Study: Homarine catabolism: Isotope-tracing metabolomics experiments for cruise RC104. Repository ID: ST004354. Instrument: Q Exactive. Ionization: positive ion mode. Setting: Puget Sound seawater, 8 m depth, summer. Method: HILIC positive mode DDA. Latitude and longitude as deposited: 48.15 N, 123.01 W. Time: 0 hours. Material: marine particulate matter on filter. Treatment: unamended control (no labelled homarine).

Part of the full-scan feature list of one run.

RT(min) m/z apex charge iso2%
11.03 313.882 1.9e4 - -
11.03 299.909 1.3e4 - -
11.03 234.938 9.8e3 - -
11.03 401.826 9.6e3 - -
11.03 174.112 9.3e3 - -
11.03 306.861 9.1e3 - -
11.03 201.011 8.5e3 - -
11.03 179.064 8.4e3 - -
11.05 198.965 3.6e4 - -
11.05 294.885 2.6e4 - -
11.05 292.887 2.3e4 - -
11.05 303.903 1.9e4 - -
11.05 177.095 1.7e4 - -
11.05 102.055 1.1e4 - -
11.05 279.950 8.4e3 - -
11.08 259.986 4.0e4 - -
11.08 257.989 3.6e4 - -
11.08 278.140 2.4e4 - -
11.08 95.048 2.2e4 - -
11.08 253.141 2.1e4 - -
11.08 296.882 1.9e4 - -
11.08 286.976 1.8e4 - -
11.08 203.139 1.8e4 - -
11.08 216.963 1.7e4 - -
11.08 161.092 1.3e4 - -
11.08 276.951 1.0e4 - -
11.08 274.953 1.0e4 - -
11.08 173.092 8.2e3 - -
11.10 256.987 2.8e4 - -
11.10 216.972 2.3e4 - -
11.10 242.987 2.2e4 - -
11.10 356.118 2.2e4 - -
11.10 250.128 1.9e4 - -
11.10 99.980 1.7e4 - -
11.10 261.984 1.6e4 - -
11.10 218.960 1.5e4 - -
11.10 260.953 1.5e4 - -
11.10 288.973 1.1e4 - -
11.10 93.022 1.0e4 - -
11.13 191.102 2.9e4 - -
11.13 117.114 2.6e4 - -
11.13 175.071 2.5e4 - -
11.13 123.394 1.3e4 - -
11.13 159.030 1.0e4 - -
11.13 123.065 9.5e3 - -
11.13 103.087 8.7e3 - -
11.13 142.123 7.8e3 - -
11.15 153.090 2.5e4 - -
11.15 217.118 2.1e4 - -
11.15 536.165 7.5e3 - -
11.15 138.055 6.6e3 - -
11.17 218.139 2.9e4 - -
11.17 179.054 1.9e4 - -
11.17 222.024 1.5e4 - -
11.17 168.025 1.5e4 - -
11.17 167.043 1.2e4 - -
11.17 502.914 1.2e4 - -
11.17 89.071 1.0e4 - -
11.17 227.175 1.0e4 - -
11.19 221.023 4.5e4 - -
11.19 437.996 4.2e4 - -
11.19 220.118 3.3e4 - -
11.19 647.883 1.5e4 - -
11.19 111.056 1.1e4 - -
11.19 97.040 1.0e4 - -
11.19 180.062 8.2e3 - -
11.22 226.021 3.6e4 - -
11.22 67.042 3.0e4 - -
11.22 115.059 2.4e4 - -
11.22 142.002 1.7e4 - -
11.22 649.881 1.1e4 - -
11.22 139.988 1.1e4 - -
11.24 180.073 3.0e4 - -
11.24 162.984 1.4e4 - -
11.24 99.044 1.2e4 - -
11.24 304.993 1.2e4 - -
11.24 74.033 1.1e4 - -
11.24 98.072 9.4e3 - -
11.24 130.134 9.1e3 - -
11.24 97.085 8.7e3 - -
11.24 240.142 8.0e3 - -
11.26 163.033 3.9e4 - -
11.26 217.155 3.7e4 - -
11.26 270.011 2.3e4 - -
11.26 209.052 1.4e4 - -
11.26 178.123 1.2e4 - -
11.26 261.181 9.4e3 - -
11.26 195.122 6.9e3 - -
11.29 95.050 2.9e4 - -
11.29 105.043 2.0e4 - -
11.29 397.971 1.7e4 - -
11.29 142.048 1.6e4 - -
11.29 175.123 1.3e4 - -
11.29 168.050 1.1e4 - -
11.29 123.015 1.1e4 - -
11.31 398.967 2.0e4 - -
11.31 394.006 1.4e4 - -
11.31 269.105 1.2e4 - -
11.31 308.990 1.2e4 - -
11.31 112.100 1.1e4 - -
11.31 128.118 9.9e3 - -
11.31 99.056 9.4e3 - -
11.31 499.951 7.6e3 - -
11.33 158.165 4.5e4 - -
11.33 230.044 4.0e4 - -
11.33 161.096 2.0e4 - -
11.33 257.153 1.7e4 - -
11.33 144.052 1.6e4 - -
11.33 246.110 1.5e4 - -
11.33 503.911 1.4e4 - -
11.33 128.018 1.4e4 - -
11.33 359.138 1.2e4 - -
11.33 416.978 1.2e4 - -
11.33 343.295 1.0e4 - -
11.33 225.984 8.6e3 - -
11.33 145.934 8.2e3 - -
11.33 144.102 8.2e3 - -
11.35 207.073 3.6e4 1 -
11.35 414.980 2.4e4 - -
11.35 230.096 1.4e4 - -
11.35 226.024 1.0e4 - -
11.35 525.893 9.9e3 - -
11.35 198.128 9.5e3 - -
11.35 498.915 9.1e3 - -
11.35 218.102 8.2e3 - -
11.35 184.144 7.7e3 - -
11.38 156.991 4.4e4 - -
11.38 194.077 3.4e4 - -
11.38 211.043 2.8e4 - -
11.38 132.065 1.8e4 - -
11.38 234.069 1.8e4 - -
11.38 178.082 1.4e4 - -
11.38 517.891 1.0e4 - -
11.38 219.134 9.7e3 - -
11.38 188.092 8.2e3 - -
11.38 246.022 7.7e3 - -
11.40 303.118 2.2e4 - -
11.40 224.036 1.8e4 - -
11.40 88.113 1.2e4 - -
11.40 230.248 1.0e4 - -
11.40 352.259 9.8e3 - -
11.40 184.045 9.5e3 - -
11.40 252.068 9.0e3 - -
11.40 99.988 8.8e3 - -
11.40 98.080 7.4e3 - -
11.40 128.071 6.8e3 - -
11.42 200.042 3.5e4 - -
11.42 158.986 1.9e4 - -
11.42 74.531 1.1e4 - -
11.42 256.165 9.7e3 - -
11.42 115.964 9.2e3 - -
11.42 147.073 7.8e3 - -
11.44 115.060 2.1e4 - -
11.44 261.005 1.0e4 - -
11.44 160.073 1.0e4 - -
11.44 497.918 9.7e3 - -
11.44 164.028 7.6e3 - -
11.44 345.942 7.5e3 - -
11.44 183.036 7.2e3 - -
11.47 138.027 3.3e4 - -
11.47 60.058 3.0e4 - -
11.47 95.049 2.7e4 - -
11.47 321.106 2.0e4 - -
11.47 122.688 1.7e4 - -
11.47 123.394 1.6e4 - -
11.47 260.008 1.4e4 - -
11.47 106.038 1.2e4 - -
11.47 368.957 1.1e4 - -
11.47 83.018 1.0e4 - -
11.47 208.169 8.9e3 - -
11.49 282.118 1.8e4 - -
11.49 278.995 1.5e4 - -
11.49 137.980 1.3e4 - -
11.49 243.016 1.2e4 - -
11.49 164.612 1.2e4 - -
11.49 163.524 1.1e4 - -
11.49 113.071 1.1e4 - -
11.49 74.033 9.3e3 - -
11.49 304.993 9.1e3 - -
11.51 210.051 3.9e4 - -
11.51 202.107 3.7e4 - -
11.51 271.008 3.0e4 - -
11.51 259.008 3.0e4 - -
11.51 215.089 2.0e4 - -
11.51 185.026 1.9e4 - -
11.51 319.114 1.6e4 - -
11.51 165.051 1.6e4 - -
11.51 126.035 1.3e4 - -
11.51 354.977 1.1e4 - -
11.51 500.948 9.4e3 - -
11.51 312.016 8.9e3 - -
11.51 135.102 8.6e3 - -
11.51 81.521 8.5e3 - -
11.51 302.998 8.0e3 - -
11.51 118.123 7.4e3 - -
11.51 324.216 6.9e3 - -
11.54 124.004 2.7e4 - -
11.54 439.994 2.1e4 - -
11.54 436.342 7.0e3 - -
11.54 261.143 6.6e3 - -
